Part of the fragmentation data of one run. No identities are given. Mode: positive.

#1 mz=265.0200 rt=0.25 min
<peaks>
218.984: 999,
122.071: 770,
144.048: 192,
200.973: 172,
219.985: 145,
190.989: 102,
242.000: 64,
112.896: 49,
84.960: 46,
158.997: 45
</peaks>

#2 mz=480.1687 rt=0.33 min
<peaks>
480.169: 999,
388.120: 555,
72.081: 453,
340.679: 64,
66.902: 46
</peaks>

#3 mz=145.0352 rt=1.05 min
<peaks>
84.960: 999,
122.019: 608,
102.970: 184,
121.966: 121,
98.060: 41,
120.981: 41,
97.008: 39
</peaks>

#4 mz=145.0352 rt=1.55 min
<peaks>
84.960: 999,
122.019: 614,
121.966: 139,
102.970: 138,
62.929: 42,
97.008: 41,
120.981: 41
</peaks>

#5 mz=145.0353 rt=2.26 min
<peaks>
84.960: 999,
122.019: 794,
121.966: 205,
102.970: 140,
120.981: 55,
97.008: 47,
62.929: 23
</peaks>

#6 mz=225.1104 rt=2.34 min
<peaks>
225.109: 999,
164.071: 193,
125.072: 167,
165.055: 69,
207.101: 65,
213.188: 46,
185.223: 40
</peaks>

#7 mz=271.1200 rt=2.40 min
<peaks>
271.116: 999,
266.033: 321,
248.023: 290,
192.911: 103,
248.901: 81,
222.045: 75,
84.960: 73,
220.028: 68,
174.901: 51,
154.193: 39
</peaks>

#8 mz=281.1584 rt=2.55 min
<peaks>
281.158: 999,
259.085: 668,
189.044: 409,
241.075: 297,
221.127: 77,
210.112: 64,
123.092: 60,
77.101: 48,
76.002: 47
</peaks>

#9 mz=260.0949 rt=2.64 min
<peaks>
260.096: 999,
86.060: 132,
101.060: 104,
123.081: 90,
242.086: 80,
251.033: 74,
239.124: 61,
75.956: 52
</peaks>

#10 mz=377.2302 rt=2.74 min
<peaks>
377.232: 999,
241.045: 81,
81.954: 62,
51.082: 55,
50.943: 48
</peaks>

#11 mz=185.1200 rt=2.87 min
<peaks>
84.960: 999,
102.970: 188,
143.997: 166,
162.007: 153,
69.070: 149,
125.986: 77,
86.096: 31,
120.981: 30,
97.065: 25,
142.122: 23
</peaks>

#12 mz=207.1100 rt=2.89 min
<peaks>
84.960: 999,
143.997: 310,
125.986: 197,
102.970: 131,
147.081: 106,
165.102: 78,
161.096: 57,
189.091: 56,
147.117: 26,
120.981: 25
</peaks>

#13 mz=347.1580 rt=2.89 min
<peaks>
347.158: 999,
204.063: 277,
222.073: 108,
329.211: 36,
148.073: 31,
205.048: 28,
183.117: 22,
311.200: 21,
293.187: 21,
265.161: 21
</peaks>

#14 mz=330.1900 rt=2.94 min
<peaks>
330.189: 999,
312.180: 956,
116.107: 504,
294.170: 417,
128.071: 411,
133.134: 399,
110.060: 323,
72.081: 300,
146.081: 151,
311.200: 126
</peaks>

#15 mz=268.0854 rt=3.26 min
<peaks>
245.070: 999,
227.060: 471,
263.080: 367,
207.102: 107,
189.044: 73,
171.033: 71,
209.049: 59,
246.073: 52,
249.113: 25
</peaks>

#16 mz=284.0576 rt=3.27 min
<peaks>
261.042: 999,
187.006: 111,
243.031: 110,
225.022: 65,
284.057: 50,
262.045: 31,
279.055: 24
</peaks>

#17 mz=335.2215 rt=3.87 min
<peaks>
271.206: 999,
335.218: 599,
289.216: 496,
135.117: 410,
317.211: 376,
253.196: 358,
93.070: 321,
149.134: 299,
95.086: 290,
109.102: 243
</peaks>

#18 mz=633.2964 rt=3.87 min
<peaks>
383.129: 999,
401.138: 534,
508.212: 330,
633.295: 147,
224.061: 48,
254.070: 43,
384.132: 38,
481.331: 34,
587.523: 34,
187.121: 34
</peaks>

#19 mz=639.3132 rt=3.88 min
<peaks>
345.156: 999,
224.066: 860,
389.146: 571,
212.066: 518,
514.230: 414,
470.240: 245,
346.158: 109,
639.319: 104,
337.149: 37,
515.232: 30
</peaks>

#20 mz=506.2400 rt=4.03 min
<peaks>
483.229: 999,
465.215: 188,
488.309: 171,
123.088: 138,
293.230: 135,
293.712: 133,
93.070: 123,
326.350: 119,
53.061: 99
</peaks>

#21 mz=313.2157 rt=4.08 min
<peaks>
313.214: 999,
253.195: 289,
267.175: 244,
295.206: 217,
95.086: 200,
171.117: 175,
159.117: 169,
67.055: 148,
121.102: 130,
85.065: 102
</peaks>

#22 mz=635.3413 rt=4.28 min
<peaks>
331.163: 999,
202.084: 425,
206.079: 195,
148.073: 190,
204.063: 166,
327.167: 141,
332.167: 63
</peaks>

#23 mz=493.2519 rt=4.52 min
<peaks>
202.084: 999,
327.168: 335,
447.242: 321,
81.070: 241
</peaks>

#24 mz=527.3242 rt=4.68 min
<peaks>
342.218: 999,
527.329: 359,
384.229: 299,
402.240: 223,
388.224: 134,
370.212: 129,
328.203: 124,
343.220: 85,
217.134: 84,
467.303: 48
</peaks>

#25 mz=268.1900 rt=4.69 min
<peaks>
268.188: 999,
250.178: 770,
224.125: 97,
93.070: 59,
225.788: 58,
136.923: 51,
58.956: 46
</peaks>

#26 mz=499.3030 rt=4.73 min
<peaks>
499.297: 999,
90.977: 136,
226.951: 82,
401.339: 76,
107.086: 74
</peaks>

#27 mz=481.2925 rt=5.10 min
<peaks>
481.292: 999,
203.052: 201,
75.026: 75,
135.986: 22,
287.857: 21,
428.300: 20,
390.323: 18,
204.055: 17
</peaks>

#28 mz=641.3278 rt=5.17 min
<peaks>
224.066: 999,
337.150: 676,
212.066: 354,
315.168: 184,
349.150: 116,
225.070: 43,
338.154: 37,
641.332: 30
</peaks>

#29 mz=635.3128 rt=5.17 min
<peaks>
349.144: 999,
367.154: 299,
224.060: 209,
331.134: 195,
510.227: 153,
456.217: 88,
343.140: 80,
350.144: 76,
385.145: 75,
242.070: 73
</peaks>

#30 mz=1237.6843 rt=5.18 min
<peaks>
315.168: 999,
224.066: 916,
202.084: 619,
337.150: 539,
212.066: 190,
148.074: 175,
327.168: 76,
349.150: 51,
641.328: 50,
607.549: 42
</peaks>

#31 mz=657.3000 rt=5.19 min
<peaks>
105.034: 999,
181.047: 472,
393.094: 155,
187.036: 76,
184.955: 73,
164.105: 72,
168.138: 64
</peaks>

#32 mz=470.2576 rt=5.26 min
<peaks>
447.242: 999,
429.232: 284,
448.246: 108,
171.139: 41,
80.948: 32
</peaks>

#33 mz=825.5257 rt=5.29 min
<peaks>
435.249: 999,
413.266: 195,
436.251: 149,
698.791: 36,
798.098: 36,
213.787: 32,
448.931: 31
</peaks>

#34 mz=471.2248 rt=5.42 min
<peaks>
435.248: 999,
80.948: 598,
447.243: 144,
436.253: 140,
413.266: 129,
465.251: 129,
448.248: 102,
429.231: 75,
466.258: 59,
135.117: 21
</peaks>

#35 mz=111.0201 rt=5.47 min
<peaks>
87.004: 999,
88.004: 426,
97.010: 248,
77.999: 143,
96.009: 121,
98.007: 75,
89.002: 35,
56.965: 34,
72.938: 31,
69.070: 30
</peaks>

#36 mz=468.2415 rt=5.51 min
<peaks>
445.226: 999,
427.216: 304,
184.074: 296,
80.948: 198,
433.232: 151,
446.231: 135,
409.207: 35,
397.311: 32,
463.239: 30,
428.218: 30
</peaks>

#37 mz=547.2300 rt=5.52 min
<peaks>
411.251: 999,
433.232: 624,
412.255: 126,
400.001: 82,
322.749: 75,
276.704: 69,
77.917: 63
</peaks>

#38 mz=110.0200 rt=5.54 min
<peaks>
87.004: 999,
88.004: 194,
67.055: 135,
77.999: 125,
96.009: 86,
97.010: 50,
81.070: 22
</peaks>

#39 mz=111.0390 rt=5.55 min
<peaks>
87.004: 999,
88.004: 751,
97.010: 344,
89.002: 235,
77.999: 137,
96.009: 121,
56.965: 76,
98.008: 60,
70.942: 57,
69.070: 53
</peaks>

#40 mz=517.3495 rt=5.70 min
<peaks>
499.337: 999,
450.231: 468,
298.140: 428,
225.253: 427,
434.475: 408,
142.163: 379,
102.937: 365,
50.987: 302,
50.008: 258
</peaks>

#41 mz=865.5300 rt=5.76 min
<peaks>
80.948: 999,
473.241: 396,
437.264: 151,
474.248: 51,
82.945: 43
</peaks>

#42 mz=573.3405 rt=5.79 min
<peaks>
202.084: 999,
315.168: 614,
327.168: 292,
148.073: 250,
146.058: 190,
573.340: 76,
281.162: 46,
316.171: 36,
203.087: 35,
184.074: 28
</peaks>

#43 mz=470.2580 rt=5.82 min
<peaks>
447.242: 999,
429.232: 429,
80.948: 378,
465.254: 82,
448.242: 80,
394.069: 52,
330.129: 44,
344.917: 43,
60.919: 36
</peaks>

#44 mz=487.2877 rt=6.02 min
<peaks>
487.285: 999,
302.818: 72,
185.971: 60,
109.012: 56,
76.023: 54
</peaks>

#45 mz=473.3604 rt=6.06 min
<peaks>
200.952: 999,
64.978: 978,
246.860: 700,
108.045: 599,
123.030: 589,
68.023: 469,
54.892: 437
</peaks>

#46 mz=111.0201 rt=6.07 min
<peaks>
87.004: 999,
88.004: 536,
97.010: 428,
89.002: 133,
77.999: 111,
96.010: 111,
72.937: 35,
69.070: 35,
55.055: 34,
56.965: 25
</peaks>

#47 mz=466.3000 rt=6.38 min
<peaks>
466.305: 999,
64.978: 251,
262.922: 134,
67.050: 60
</peaks>

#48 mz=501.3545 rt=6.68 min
<peaks>
501.348: 999,
483.346: 74,
68.961: 52,
113.980: 49,
336.659: 48,
71.086: 44,
111.845: 43,
205.112: 43,
119.032: 40,
109.013: 39
</peaks>

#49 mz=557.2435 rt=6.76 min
<peaks>
421.269: 999,
90.977: 422,
489.256: 291,
353.142: 69,
422.276: 67,
453.187: 61,
148.177: 52,
206.018: 52,
220.863: 51,
110.028: 51
</peaks>

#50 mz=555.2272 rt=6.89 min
<peaks>
419.253: 999,
420.255: 116,
90.977: 113,
382.329: 85,
327.751: 76,
293.074: 70,
245.985: 66,
163.196: 65
</peaks>

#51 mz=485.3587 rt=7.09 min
<peaks>
485.360: 999,
321.278: 202,
322.280: 55,
57.908: 28
</peaks>

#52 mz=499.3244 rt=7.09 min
<peaks>
499.320: 999,
90.977: 110,
158.964: 55,
226.951: 21,
491.229: 13
</peaks>

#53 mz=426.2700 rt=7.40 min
<peaks>
426.274: 999,
277.214: 107,
95.086: 91,
135.117: 83,
123.117: 81,
81.070: 71,
119.085: 69,
80.023: 61,
82.971: 49,
53.972: 45
</peaks>

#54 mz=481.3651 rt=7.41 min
<peaks>
481.369: 999,
439.318: 130,
329.248: 127,
440.323: 104,
191.105: 79,
381.278: 27,
134.886: 24,
56.033: 17
</peaks>

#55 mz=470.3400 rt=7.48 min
<peaks>
470.336: 999,
321.278: 482,
358.050: 71,
209.854: 68,
416.279: 63,
393.280: 63,
108.066: 60,
104.039: 55,
207.040: 54,
111.951: 54
</peaks>

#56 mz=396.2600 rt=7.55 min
<peaks>
396.264: 999,
247.204: 656,
73.220: 49,
167.437: 45,
60.278: 40,
50.474: 39,
63.332: 35
</peaks>

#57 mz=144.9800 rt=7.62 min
<peaks>
121.966: 999,
62.930: 169,
103.956: 117,
144.982: 53
</peaks>

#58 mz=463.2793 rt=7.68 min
<peaks>
463.279: 999,
299.196: 407,
252.933: 50,
304.014: 50,
332.082: 45,
236.885: 39,
86.932: 39,
64.978: 38,
84.888: 38
</peaks>

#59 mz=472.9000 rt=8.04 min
<peaks>
64.978: 999,
200.953: 678,
90.977: 114,
452.427: 68,
74.945: 52,
93.863: 48
</peaks>

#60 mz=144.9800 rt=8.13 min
<peaks>
121.966: 999,
62.930: 184,
103.956: 102,
144.982: 61
</peaks>

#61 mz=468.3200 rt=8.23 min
<peaks>
468.321: 999,
319.261: 164,
172.050: 96,
187.036: 82,
117.932: 23
</peaks>

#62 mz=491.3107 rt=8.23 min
<peaks>
491.312: 999,
341.244: 224,
141.073: 171,
90.977: 100,
257.008: 28,
165.020: 27,
306.790: 24,
100.943: 23,
382.749: 23,
145.168: 22
</peaks>

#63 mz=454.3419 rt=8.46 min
<peaks>
454.342: 999,
172.050: 163,
305.281: 109,
213.089: 14,
425.338: 11,
140.116: 10,
279.830: 10,
173.021: 9,
81.041: 9,
65.960: 8
</peaks>

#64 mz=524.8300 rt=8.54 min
<peaks>
184.889: 999,
252.877: 823,
320.865: 375,
438.771: 75,
372.685: 71,
195.171: 64,
89.933: 57
</peaks>

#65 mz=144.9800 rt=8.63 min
<peaks>
121.966: 999,
62.930: 186,
103.956: 120,
144.982: 59
</peaks>

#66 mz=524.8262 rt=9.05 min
<peaks>
184.889: 999,
252.877: 575,
320.863: 249,
102.991: 43
</peaks>

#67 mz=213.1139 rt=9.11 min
<peaks>
213.114: 999,
145.043: 108,
149.941: 102,
197.049: 63,
152.828: 58,
131.930: 57,
87.939: 55,
187.830: 51
</peaks>

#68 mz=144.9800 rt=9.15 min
<peaks>
121.966: 999,
62.930: 178,
103.956: 116,
144.982: 56
</peaks>

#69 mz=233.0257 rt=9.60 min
<peaks>
104.008: 999,
87.977: 625,
147.014: 122,
105.003: 82,
185.917: 68,
151.063: 63
</peaks>

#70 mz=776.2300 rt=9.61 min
<peaks>
91.057: 999,
299.062: 779,
355.071: 741,
73.047: 528,
285.009: 512,
359.029: 392,
223.065: 315,
225.043: 246,
167.056: 240,
371.103: 205
</peaks>

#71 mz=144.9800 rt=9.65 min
<peaks>
121.966: 999,
62.930: 188,
103.956: 115,
144.982: 55
</peaks>

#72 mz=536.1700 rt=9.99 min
<peaks>
299.062: 999,
167.056: 411,
91.058: 210,
149.045: 186,
344.977: 116,
73.047: 116,
281.051: 115,
300.063: 102,
239.095: 94,
195.971: 88
</peaks>

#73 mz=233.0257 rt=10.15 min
<peaks>
104.008: 999,
87.977: 558,
147.014: 145,
105.004: 78,
66.042: 64,
225.825: 63,
76.955: 61,
73.059: 59,
52.901: 51
</peaks>

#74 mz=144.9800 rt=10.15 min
<peaks>
121.966: 999,
62.930: 182,
103.956: 110,
144.982: 65
</peaks>

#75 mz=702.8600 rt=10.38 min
<peaks>
226.952: 999,
90.977: 677,
158.964: 509,
362.927: 73,
110.961: 53,
377.165: 46,
214.885: 45,
420.756: 43,
399.009: 42,
253.097: 42
</peaks>

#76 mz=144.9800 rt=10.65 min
<peaks>
121.966: 999,
62.930: 188,
103.956: 114,
144.982: 61
</peaks>

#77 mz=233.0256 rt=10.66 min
<peaks>
104.008: 999,
87.977: 612,
147.014: 154,
122.805: 75,
62.729: 62,
140.448: 59,
65.442: 53
</peaks>

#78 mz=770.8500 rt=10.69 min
<peaks>
226.951: 999,
158.964: 513,
90.977: 339,
362.929: 101,
697.662: 70,
199.784: 65,
552.450: 61,
216.207: 57,
85.922: 49
</peaks>

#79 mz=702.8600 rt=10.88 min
<peaks>
226.952: 999,
90.977: 600,
158.964: 598,
362.926: 75,
659.973: 54,
207.982: 45,
310.001: 45,
154.057: 44,
220.237: 41,
91.910: 38
</peaks>

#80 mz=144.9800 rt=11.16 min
<peaks>
121.966: 999,
62.930: 182,
103.956: 115,
144.982: 60
</peaks>

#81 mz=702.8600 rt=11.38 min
<peaks>
226.952: 999,
158.964: 599,
90.977: 565,
362.928: 84,
229.143: 46,
696.925: 45,
181.951: 45
</peaks>

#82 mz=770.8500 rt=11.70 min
<peaks>
226.952: 999,
158.964: 583,
90.977: 502,
362.926: 174,
162.003: 49,
544.737: 48,
510.937: 43,
97.855: 40,
271.958: 39,
88.884: 33
</peaks>

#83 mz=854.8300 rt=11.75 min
<peaks>
174.953: 999,
200.953: 423,
64.978: 336,
310.927: 327,
242.940: 239,
378.916: 195,
90.977: 68,
446.900: 65,
158.964: 56,
817.384: 50
</peaks>

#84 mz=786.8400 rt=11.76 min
<peaks>
174.953: 999,
310.927: 439,
200.953: 420,
64.978: 336,
378.916: 317,
242.941: 183,
446.903: 77,
90.977: 69,
226.951: 47,
394.304: 42
</peaks>

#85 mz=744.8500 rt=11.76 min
<peaks>
200.952: 999,
64.978: 528,
336.927: 232,
158.964: 62,
90.977: 53,
226.953: 47,
404.913: 44
</peaks>

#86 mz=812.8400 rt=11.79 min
<peaks>
200.952: 999,
64.978: 468,
336.927: 248,
90.977: 112,
226.952: 100,
158.965: 88,
404.917: 82
</peaks>

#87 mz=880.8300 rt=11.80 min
<peaks>
200.952: 999,
64.978: 377,
336.927: 248,
90.977: 129,
158.965: 113,
404.915: 102,
226.952: 94,
472.907: 29,
91.910: 21,
610.208: 21
</peaks>

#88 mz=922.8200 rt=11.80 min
<peaks>
174.953: 999,
200.953: 540,
64.978: 392,
90.977: 356,
310.928: 328,
158.964: 267,
378.915: 217,
242.941: 213,
226.952: 178,
525.606: 62
</peaks>

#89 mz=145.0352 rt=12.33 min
<peaks>
122.019: 999,
84.960: 735,
121.966: 624,
102.970: 128,
62.930: 101,
97.008: 67,
103.956: 63,
126.955: 45,
120.981: 37,
104.009: 34
</peaks>

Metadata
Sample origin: Rattus norvegicus
Mass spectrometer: Q Exactive
Preparation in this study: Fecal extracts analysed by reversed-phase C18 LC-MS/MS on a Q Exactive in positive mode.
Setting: normal light-dark cycle
Treatment: control diet
Material: feces
Title: ONR Primary - Rat - fecal
